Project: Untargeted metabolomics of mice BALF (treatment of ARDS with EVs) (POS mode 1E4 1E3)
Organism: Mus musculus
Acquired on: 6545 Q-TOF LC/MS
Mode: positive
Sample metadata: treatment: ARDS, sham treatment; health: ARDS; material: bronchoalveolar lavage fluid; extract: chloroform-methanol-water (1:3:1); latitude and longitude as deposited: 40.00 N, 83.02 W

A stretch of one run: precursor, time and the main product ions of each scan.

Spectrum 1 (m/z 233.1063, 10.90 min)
picco 58.0645: 19, picco 84.9606: 100, picco 98.9933: 25, picco 109.0020: 7, picco 124.9394: 4, picco 134.9424: 9, picco 136.9300: 21, picco 142.9842: 72, picco 155.0920: 51, picco 156.9446: 26, picco 168.9403: 11, picco 169.0095: 7, picco 178.9643: 6, picco 196.9005: 33, picco 196.9397: 27, picco 198.1852: 5, picco 200.9672: 69, picco 201.0002: 36, picco 233.1044: 56

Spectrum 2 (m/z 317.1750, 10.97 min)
picco 69.0674: 4, picco 101.1180: 6, picco 123.0555: 4, picco 193.0511: 7, picco 198.1474: 5, picco 212.9676: 6, picco 214.9194: 6, picco 219.0502: 5, picco 221.1121: 6, picco 236.9249: 5, picco 236.9697: 5, picco 238.9270: 11, picco 239.0943: 4, picco 255.0250: 12, picco 262.9282: 5, picco 266.9203: 4, picco 266.9684: 5, picco 267.1613: 6, picco 280.9895: 5, picco 281.1728: 8, picco 283.1328: 6, picco 317.1743: 100

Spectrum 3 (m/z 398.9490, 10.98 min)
picco 331.7089: 1, picco 357.4414: 2, picco 366.1572: 1, picco 380.8160: 1, picco 381.0667: 1, picco 398.9489: 100

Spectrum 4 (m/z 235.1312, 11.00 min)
picco 138.9850: 29, picco 170.9348: 18, picco 185.0224: 28, picco 188.9081: 20, picco 188.9458: 46, picco 189.0424: 28, picco 190.9465: 7, picco 191.8939: 46, picco 191.9420: 3, picco 199.0020: 37, picco 202.9638: 12, picco 204.8889: 14, picco 216.8950: 17, picco 216.9408: 100, picco 217.0168: 4, picco 235.1331: 86

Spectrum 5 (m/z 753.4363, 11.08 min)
picco 91.0521: 3, picco 179.0509: 3, picco 202.1329: 1, picco 237.1472: 1, picco 255.1418: 1, picco 265.1277: 1, picco 331.1662: 2, picco 361.1986: 1, picco 392.3961: 1, picco 482.2699: 1, picco 502.3091: 2, picco 518.2901: 1, picco 622.5724: 1, picco 633.4055: 2, picco 699.4500: 1, picco 703.4689: 1, picco 717.4600: 42, picco 718.4565: 4, picco 718.9150: 1, picco 753.4339: 100

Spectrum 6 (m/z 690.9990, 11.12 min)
picco 351.2450: 100, picco 351.7464: 56, picco 352.2460: 21, picco 352.7467: 2, picco 679.5097: 4, picco 690.9921: 3

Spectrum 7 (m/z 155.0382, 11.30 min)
picco 54.9870: 17, picco 55.0529: 8, picco 56.9644: 17, picco 62.9813: 13, picco 70.9778: 6, picco 76.9989: 9, picco 80.9989: 8, picco 83.0172: 19, picco 83.9471: 7, picco 84.9573: 7, picco 90.9026: 19, picco 92.9903: 26, picco 95.0092: 100, picco 99.0536: 8, picco 106.9516: 8, picco 109.0326: 25, picco 124.9628: 21, picco 132.9030: 6, picco 136.9290: 4, picco 137.0047: 7, picco 137.0608: 4, picco 155.0394: 57

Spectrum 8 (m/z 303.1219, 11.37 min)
picco 55.0516: 8, picco 60.0818: 6, picco 82.0661: 6, picco 84.9604: 32, picco 100.1144: 9, picco 126.0382: 7, picco 170.9221: 7, picco 199.1800: 6, picco 207.0703: 10, picco 210.1477: 8, picco 215.1036: 4, picco 215.1268: 3, picco 217.0597: 12, picco 219.9838: 10, picco 224.9158: 4, picco 238.8313: 10, picco 239.8925: 8, picco 252.9091: 7, picco 266.9159: 3, picco 267.1645: 3, picco 270.9422: 5, picco 303.1216: 100

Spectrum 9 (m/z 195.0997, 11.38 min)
picco 58.9617: 75, picco 58.9779: 12, picco 58.9975: 7, picco 84.9588: 21, picco 91.0552: 65, picco 98.9942: 26, picco 133.0469: 55, picco 142.9515: 100, picco 147.0210: 88, picco 148.9558: 6, picco 162.9699: 10, picco 176.9549: 26, picco 176.9986: 15, picco 177.0314: 28

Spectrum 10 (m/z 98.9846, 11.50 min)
picco 61.0255: 2, picco 68.9844: 2, picco 70.9803: 14, picco 80.9724: 2, picco 89.9783: 10, picco 98.9843: 100

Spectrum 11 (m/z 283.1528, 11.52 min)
picco 84.0795: 7, picco 98.9759: 3, picco 100.1099: 3, picco 137.0564: 9, picco 150.9584: 9, picco 167.0715: 4, picco 169.0457: 3, picco 170.9305: 5, picco 200.9276: 5, picco 205.0148: 7, picco 205.9854: 5, picco 219.0891: 2, picco 222.9136: 4, picco 222.9942: 4, picco 236.9335: 4, picco 250.9210: 17, picco 251.0230: 5, picco 251.0686: 6, picco 251.1255: 100, picco 252.0494: 3, picco 265.1360: 4, picco 283.1505: 23

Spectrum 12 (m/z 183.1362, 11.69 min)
picco 55.9418: 2, picco 73.0018: 21, picco 98.0612: 41, picco 108.9590: 30, picco 109.0976: 19, picco 118.9166: 34, picco 118.9621: 31, picco 132.9781: 7, picco 133.0261: 28, picco 134.9979: 44, picco 136.9279: 41, picco 137.1333: 24, picco 138.9113: 33, picco 150.9701: 25, picco 152.8702: 27, picco 159.0141: 7, picco 174.9978: 11, picco 183.1341: 100
